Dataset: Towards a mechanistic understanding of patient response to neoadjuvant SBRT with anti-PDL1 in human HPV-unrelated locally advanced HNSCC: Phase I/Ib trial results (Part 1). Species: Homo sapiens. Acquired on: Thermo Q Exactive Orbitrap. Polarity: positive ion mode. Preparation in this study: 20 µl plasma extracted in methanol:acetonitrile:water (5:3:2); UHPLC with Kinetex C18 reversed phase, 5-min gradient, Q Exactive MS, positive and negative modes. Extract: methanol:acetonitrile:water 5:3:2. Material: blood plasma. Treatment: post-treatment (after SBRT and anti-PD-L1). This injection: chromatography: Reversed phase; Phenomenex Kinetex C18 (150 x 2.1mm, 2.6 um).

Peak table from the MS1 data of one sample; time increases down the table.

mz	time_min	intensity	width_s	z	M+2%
159.036	4.17	7.8e4	4	-	-
332.048	4.17	5.8e4	10	-	-
188.536	4.17	5.7e4	8	-	-
684.201	4.17	5.3e4	4	-	-
281.051	4.17	5.3e4	7	-	-
115.087	4.17	4.7e4	4	-	-
85.040	4.17	4.6e4	3	-	-
155.070	4.17	4.6e4	8	-	-
297.108	4.17	4.5e4	12	-	-
538.145	4.17	4.4e4	7	-	-
71.061	4.17	4.3e4	5	-	-
114.063	4.17	3.6e4	3	-	-
151.112	4.17	3.6e4	3	-	-
173.015	4.17	3.4e4	7	-	-
175.071	4.17	3.1e4	6	-	-
127.112	4.17	2.8e4	3	-	-
594.158	4.18	4.0e4	3	-	-
595.156	4.18	4.1e4	2	-	-
152.995	4.19	5.7e4	12	-	-
292.959	4.19	8.3e4	5	-	-
321.022	4.19	5.6e4	22	-	-
323.020	4.19	3.9e4	2	-	-
661.084	4.20	2.9e4	3	-	-
236.149	4.20	4.1e4	7	-	-
658.223	4.21	4.4e4	20	-	-
111.067	4.21	4.4e4	9	-	-
99.092	4.21	4.1e4	3	-	-
131.534	4.21	4.0e4	6	-	-
228.232	4.21	3.9e4	21	-	-
612.183	4.21	3.2e4	4	-	-
354.013	4.21	3.1e4	1	-	-
267.268	4.21	3.0e4	3	-	-
158.986	4.21	2.8e4	4	-	-
88.040	4.22	2.2e5	3	-	-
70.041	4.22	5.2e4	17	-	-
82.023	4.22	4.5e4	3	-	-
165.091	4.22	3.8e4	17	-	-
667.174	4.22	3.6e4	8	-	-
203.102	4.22	3.5e4	3	-	-
123.081	4.22	3.2e4	6	-	-
97.029	4.22	3.0e4	5	-	-
521.117	4.22	2.9e4	5	-	-
290.305	4.22	2.4e5	3	-	-
292.964	4.22	8.9e4	7	-	-
140.071	4.22	8.6e4	7	-	-
82.639	4.22	4.5e4	2	-	-
75.101	4.22	4.4e4	2	-	-
140.034	4.22	3.8e4	3	-	-
166.050	4.22	3.6e4	2	-	-
150.077	4.22	3.1e4	4	-	-
148.097	4.22	2.9e4	4	-	-
187.542	4.22	2.6e4	2	-	-
877.277	4.23	5.1e4	12	-	-
369.025	4.23	4.4e4	3	-	-
217.105	4.23	4.4e4	3	-	-
269.247	4.23	3.5e4	9	-	-
209.154	4.23	2.8e4	5	-	-
135.117	4.23	3.3e4	5	-	-
521.136	4.23	3.2e4	4	-	-
293.236	4.24	7.8e4	4	-	-
355.025	4.24	3.7e4	6	-	-
594.158	4.24	3.6e4	3	-	-
89.507	4.24	1.5e5	13	-	-
196.126	4.25	3.9e4	11	-	-
198.112	4.25	2.7e4	3	-	-
174.113	4.25	2.6e4	2	-	-
299.080	4.26	4.6e4	13	-	-
168.016	4.26	4.1e4	8	-	-
510.186	4.26	3.4e4	5	-	-
128.046	4.26	2.9e4	3	-	-
138.091	4.27	3.9e4	8	-	-
99.513	4.27	3.1e4	3	-	-
127.075	4.27	4.5e4	7	-	-
171.034	4.28	1.5e5	20	-	-
199.069	4.28	7.8e4	21	-	-
291.012	4.28	7.4e4	35	-	-
175.511	4.28	5.9e4	4	-	-
166.528	4.28	5.3e4	5	-	-
332.057	4.28	5.0e4	19	-	-
75.101	4.28	4.6e4	3	-	-
143.154	4.28	4.4e4	9	-	-
241.074	4.28	4.0e4	3	-	-
147.113	4.28	3.9e4	9	-	-
157.086	4.28	3.5e4	5	-	-
447.099	4.28	3.5e4	6	-	-
952.169	4.28	3.4e4	6	-	-
154.123	4.28	3.3e4	6	-	-
287.149	4.28	3.3e4	3	-	-
181.122	4.28	3.3e4	5	-	-
94.547	4.29	7.6e4	12	-	-
160.080	4.29	4.6e4	8	-	-
173.030	4.29	8.7e4	24	-	-
293.234	4.29	7.8e4	4	-	-
88.113	4.29	4.9e4	14	-	-
358.021	4.29	4.7e4	39	-	-
194.081	4.29	4.2e4	25	-	-
156.077	4.29	3.6e4	9	-	-
133.101	4.29	3.3e4	3	-	-
195.138	4.29	3.3e4	3	-	-
121.101	4.29	3.0e4	4	-	-
130.123	4.29	2.8e4	4	-	-
162.065	4.29	2.7e4	3	-	-
125.530	4.30	3.9e4	4	-	-
119.014	4.31	3.5e4	6	-	-
99.081	4.31	3.0e4	4	-	-
129.074	4.31	2.9e4	13	-	-
623.135	4.32	1.2e5	10	-	-
510.186	4.32	4.7e4	15	-	-
137.987	4.32	4.2e4	12	-	-
113.024	4.32	4.0e4	3	-	-
152.995	4.32	3.9e4	14	-	-
180.102	4.32	3.4e4	4	-	-
137.071	4.32	3.4e4	11	-	-
127.058	4.32	3.2e4	3	-	-
157.061	4.32	2.7e4	3	-	-
307.113	4.33	6.5e4	34	-	-
629.152	4.33	5.5e4	9	-	-
333.051	4.33	4.5e4	21	-	-
217.105	4.33	4.0e4	3	-	-
182.092	4.33	2.7e4	3	-	-
124.041	4.33	2.6e4	3	-	-
290.310	4.33	1.7e5	3	-	-
295.925	4.33	1.7e5	3	-	-
268.979	4.33	3.8e4	6	-	-
128.046	4.33	3.0e4	6	-	-
257.074	4.34	1.3e5	20	-	-
132.068	4.34	4.3e4	2	-	-
173.514	4.34	3.8e4	2	-	-
141.102	4.34	3.3e4	4	-	-
168.016	4.34	2.9e4	2	-	-
354.012	4.34	2.6e4	2	-	-
183.065	4.34	2.5e4	3	-	-
184.097	4.34	3.6e4	15	-	-
123.081	4.36	3.3e4	3	-	-
292.960	4.37	7.2e4	10	-	-
293.232	4.37	5.9e4	11	-	-
175.533	4.37	5.6e4	21	-	-
144.138	4.37	5.6e4	24	-	-
158.986	4.37	3.9e4	6	-	-
82.015	4.37	3.7e4	14	-	-
224.067	4.37	3.7e4	4	-	-
150.055	4.37	3.5e4	4	-	-
872.183	4.37	3.3e4	3	-	-
163.060	4.37	3.2e4	5	-	-
132.004	4.37	3.1e4	3	-	-
538.145	4.37	3.1e4	3	-	-
170.117	4.37	3.1e4	2	-	-
153.033	4.37	4.2e4	20	-	-
183.102	4.37	3.6e4	4	-	-
642.109	4.37	2.9e4	6	-	-
145.041	4.37	2.7e4	3	-	-
157.097	4.37	2.7e4	6	-	-
174.076	4.37	2.5e4	3	-	-
83.537	4.38	4.1e4	2	-	-
175.511	4.38	3.9e4	7	-	-
150.077	4.38	3.4e4	12	-	-
69.071	4.38	3.1e4	6	-	-
538.164	4.38	2.7e4	4	-	-
85.085	4.38	2.4e4	3	-	-
290.305	4.38	1.1e5	2	-	-
295.930	4.38	1.0e5	3	-	-
90.508	4.38	2.8e4	6	-	-
171.993	4.38	2.6e4	3	-	-
287.149	4.39	4.1e4	9	-	-
99.092	4.39	3.5e4	17	-	-
173.514	4.39	3.1e4	2	-	-
359.027	4.39	3.1e4	3	-	-
107.086	4.39	2.9e4	3	-	-
159.036	4.40	3.1e4	7	-	-
181.122	4.40	2.6e4	4	-	-
169.097	4.40	2.7e4	12	-	-
153.055	4.40	2.5e4	2	-	-
185.081	4.40	2.2e4	2	-	-
140.070	4.41	7.0e4	2	-	-
173.117	4.41	2.8e4	5	-	-
335.118	4.41	2.6e4	4	-	-
147.065	4.41	2.5e4	3	-	-
166.991	4.41	2.8e4	1	-	-
207.033	4.41	2.8e4	8	-	-
149.060	4.41	2.5e4	4	-	-
237.221	4.41	2.2e4	3	-	-
132.068	4.42	3.3e4	8	-	-
331.284	4.42	2.7e4	4	-	-
345.017	4.42	2.7e4	2	-	-
69.034	4.42	2.6e4	3	-	-
281.247	4.42	2.3e4	7	-	-
595.156	4.42	2.2e4	2	-	-
147.113	4.43	3.3e4	4	-	-
429.088	4.43	3.0e4	4	-	-
253.216	4.43	2.6e4	3	-	-
137.132	4.44	2.7e4	2	-	-
91.543	4.44	2.1e4	3	-	-
235.133	4.45	3.2e4	6	-	-
269.247	4.45	3.0e4	3	-	-
109.065	4.45	2.5e4	3	-	-
172.206	4.45	2.8e4	6	-	-
539.146	4.45	2.4e4	2	-	-
667.174	4.46	3.5e4	4	-	-
116.002	4.47	3.0e4	4	-	-
290.309	4.47	1.2e5	5	-	-
295.926	4.47	1.2e5	3	-	-
293.007	4.47	3.9e4	7	-	-
85.048	4.48	3.1e4	3	-	-
180.102	4.48	3.0e4	6	-	-
643.103	4.48	2.7e4	5	-	-
158.986	4.48	3.2e4	5	-	-
194.118	4.48	2.9e4	5	-	-
196.097	4.48	2.8e4	8	-	-
150.055	4.48	2.6e4	7	-	-
612.163	4.48	2.6e4	2	-	-
154.123	4.48	2.6e4	3	-	-
132.004	4.49	2.9e4	6	-	-
199.133	4.49	2.7e4	5	-	-
357.066	4.49	4.2e4	17	-	-
292.963	4.49	4.0e4	6	-	-
164.071	4.49	3.7e4	6	-	-
130.123	4.49	2.7e4	14	-	-
237.221	4.49	2.6e4	11	-	-
186.112	4.49	2.4e4	4	-	-
168.123	4.49	2.2e4	2	-	-
171.993	4.50	3.0e4	5	-	-
106.050	4.50	2.5e4	5	-	-
141.102	4.51	2.7e4	4	-	-
153.993	4.51	2.4e4	4	-	-
71.061	4.51	2.1e4	5	-	-
290.304	4.51	7.6e4	4	-	-
295.931	4.51	7.3e4	4	-	-
156.077	4.51	3.4e4	13	-	-
256.263	4.51	2.4e4	5	-	-
350.014	4.52	5.5e4	12	-	-
203.102	4.52	4.1e4	30	-	-
137.987	4.52	3.7e4	7	-	-
75.101	4.52	3.7e4	4	-	-
331.283	4.52	3.7e4	9	-	-
214.122	4.52	3.6e4	5	-	-
359.007	4.52	3.6e4	6	-	-
268.979	4.52	3.4e4	12	-	-
97.515	4.52	3.4e4	4	-	-
103.087	4.52	3.3e4	7	-	-
168.016	4.52	3.3e4	9	-	-
186.981	4.52	3.1e4	4	-	-
174.128	4.52	3.1e4	9	-	-
221.154	4.52	2.8e4	4	-	-
147.113	4.52	2.6e4	3	-	-
612.182	4.52	2.5e4	3	-	-
200.092	4.52	2.5e4	6	-	-
137.071	4.52	2.4e4	8	-	-
174.953	4.52	2.3e4	4	-	-
355.012	4.53	7.3e4	19	-	-
120.066	4.53	2.6e4	3	-	-
595.135	4.54	2.6e4	3	-	-
109.065	4.54	2.4e4	2	-	-
127.075	4.54	6.1e4	15	-	-
269.108	4.54	3.0e4	4	-	-
521.117	4.54	2.8e4	4	-	-
297.243	4.54	2.7e4	10	-	-
196.097	4.54	2.4e4	3	-	-
369.351	4.54	2.4e4	3	-	-
140.070	4.55	6.5e4	4	-	-
357.008	4.55	4.4e4	18	-	-
267.268	4.55	3.1e4	7	-	-
150.077	4.55	3.0e4	5	-	-
107.086	4.55	3.0e4	8	-	-
132.004	4.55	3.0e4	3	-	-
137.132	4.55	2.7e4	3	-	-
169.061	4.55	2.6e4	2	-	-
155.975	4.55	2.1e4	4	-	-
281.247	4.55	2.4e4	4	-	-
81.034	4.55	2.2e4	5	-	-
71.030	4.56	3.2e4	6	-	-
429.089	4.57	2.2e4	5	-	-
521.136	4.58	2.9e4	11	-	-
124.059	4.58	2.8e4	5	-	-
200.201	4.58	2.4e4	8	-	-
125.043	4.59	2.0e4	3	-	-
374.099	4.60	3.6e4	8	-	-
99.081	4.60	3.1e4	15	-	-
97.065	4.60	2.8e4	7	-	-
359.028	4.60	2.6e4	4	-	-
211.169	4.60	2.3e4	2	-	-
121.040	4.60	2.1e4	3	-	-
667.175	4.60	4.2e4	7	-	-
73.029	4.60	2.6e4	4	-	-
343.017	4.60	2.6e4	4	-	-
89.072	4.60	2.3e4	4	-	-
71.050	4.61	3.1e4	7	-	-
369.025	4.63	6.3e4	23	-	-
382.990	4.63	3.7e4	14	-	-
333.051	4.63	3.3e4	2	-	-
352.016	4.63	3.3e4	28	-	-
179.091	4.63	3.2e4	4	-	-
147.113	4.63	3.1e4	3	-	-
150.027	4.63	3.0e4	7	-	-
141.102	4.63	2.8e4	4	-	-
108.081	4.63	2.5e4	3	-	-
164.067	4.63	2.3e4	4	-	-
354.040	4.63	8.8e4	33	-	-
372.022	4.63	7.2e4	23	-	-
332.206	4.63	3.5e4	18	-	-
130.077	4.63	3.2e4	4	-	-
100.012	4.63	3.1e4	18	-	-
88.113	4.63	3.1e4	15	-	-
129.074	4.63	3.0e4	11	-	-
181.988	4.63	3.0e4	2	-	-
152.036	4.63	2.8e4	2	-	-
152.995	4.63	2.6e4	5	-	-
127.059	4.63	2.4e4	6	-	-
99.092	4.63	2.3e4	5	-	-
194.118	4.64	2.9e4	3	-	-
174.128	4.64	2.4e4	3	-	-
510.186	4.64	2.9e4	3	-	-
99.014	4.64	2.9e4	9	-	-
730.243	4.64	2.7e4	5	-	-
353.026	4.64	2.6e4	12	-	-
91.543	4.64	2.6e4	2	-	-
158.986	4.64	2.3e4	6	-	-
373.016	4.65	4.2e4	18	-	-
130.123	4.65	3.4e4	6	-	-
609.146	4.65	3.2e4	4	-	-
292.961	4.65	3.2e4	9	-	-
200.092	4.65	2.6e4	8	-	-
107.071	4.65	2.4e4	6	-	-
168.016	4.65	2.3e4	4	-	-
154.123	4.65	2.7e4	4	-	-
127.075	4.67	5.4e4	4	-	-
132.004	4.67	2.3e4	2	-	-
133.101	4.67	2.8e4	3	-	-
107.086	4.67	2.5e4	6	-	-
155.975	4.67	2.1e4	2	-	-
133.050	4.68	2.6e4	4	-	-
447.099	4.69	2.8e4	3	-	-
175.533	4.70	2.6e4	4	-	-
168.016	4.70	2.5e4	4	-	-
368.999	4.70	2.5e4	5	-	-
269.247	4.70	2.5e4	8	-	-
150.027	4.70	2.1e4	3	-	-
187.133	4.70	2.0e4	2	-	-
130.077	4.70	3.1e4	1	-	-
290.309	4.71	4.9e4	3	-	-
108.518	4.71	3.7e4	4	-	-
162.112	4.71	2.9e4	12	-	-
147.076	4.71	2.9e4	7	-	-
196.097	4.71	2.9e4	7	-	-
76.077	4.71	2.8e4	5	-	-
214.123	4.71	2.6e4	10	-	-
108.056	4.71	2.4e4	4	-	-
188.128	4.71	2.3e4	2	-	-
109.065	4.72	2.2e4	7	-	-
103.087	4.72	3.7e4	19	-	-
89.072	4.72	3.2e4	10	-	-
127.075	4.73	5.0e4	3	-	-
81.034	4.73	2.2e4	3	-	-
125.023	4.73	2.2e4	4	-	-
87.005	4.73	2.1e4	1	-	-
133.101	4.74	2.6e4	4	-	-
118.035	4.74	2.6e4	2	-	-
133.050	4.74	2.5e4	3	-	-
331.284	4.75	2.8e4	14	-	-
521.137	4.75	2.8e4	6	-	-
129.139	4.76	3.4e4	3	-	-
335.118	4.76	3.2e4	8	-	-
124.059	4.76	3.1e4	6	-	-
150.091	4.76	3.0e4	6	-	-
159.065	4.76	2.9e4	2	-	-
121.040	4.76	2.7e4	4	-	-
374.098	4.76	2.7e4	15	-	-
216.018	4.76	2.5e4	7	-	-
211.169	4.76	2.4e4	2	-	-
228.232	4.77	3.1e4	14	-	-
94.547	4.77	3.0e4	10	-	-
373.016	4.77	3.0e4	10	-	-
130.017	4.77	2.8e4	6	-	-
125.043	4.77	2.7e4	8	-	-
482.154	4.77	2.6e4	3	-	-
154.123	4.77	2.4e4	6	-	-
187.133	4.77	2.3e4	6	-	-
155.975	4.77	2.2e4	4	-	-
127.075	4.77	5.3e4	3	-	-
106.050	4.77	3.2e4	11	-	-
180.087	4.77	2.7e4	9	-	-
150.055	4.77	2.6e4	17	-	-
100.087	4.77	2.5e4	3	-	-
127.058	4.77	2.4e4	3	-	-
153.055	4.77	2.4e4	11	-	-
200.128	4.78	3.3e4	5	-	-
297.243	4.78	2.5e4	3	-	-
99.092	4.78	2.4e4	3	-	-
318.060	4.78	2.3e4	4	-	-
120.066	4.78	2.6e4	7	-	-
113.096	4.79	2.4e4	4	-	-
99.014	4.80	3.5e4	9	-	-
145.097	4.80	2.3e4	3	-	-
98.014	4.80	3.1e4	12	-	-
75.101	4.80	3.0e4	4	-	-
131.070	4.81	2.6e4	12	-	-
217.105	4.82	2.7e4	4	-	-
132.004	4.82	2.4e4	1	-	-
172.206	4.82	2.3e4	7	-	-
730.244	4.82	2.2e4	3	-	-
137.133	4.82	2.1e4	10	-	-
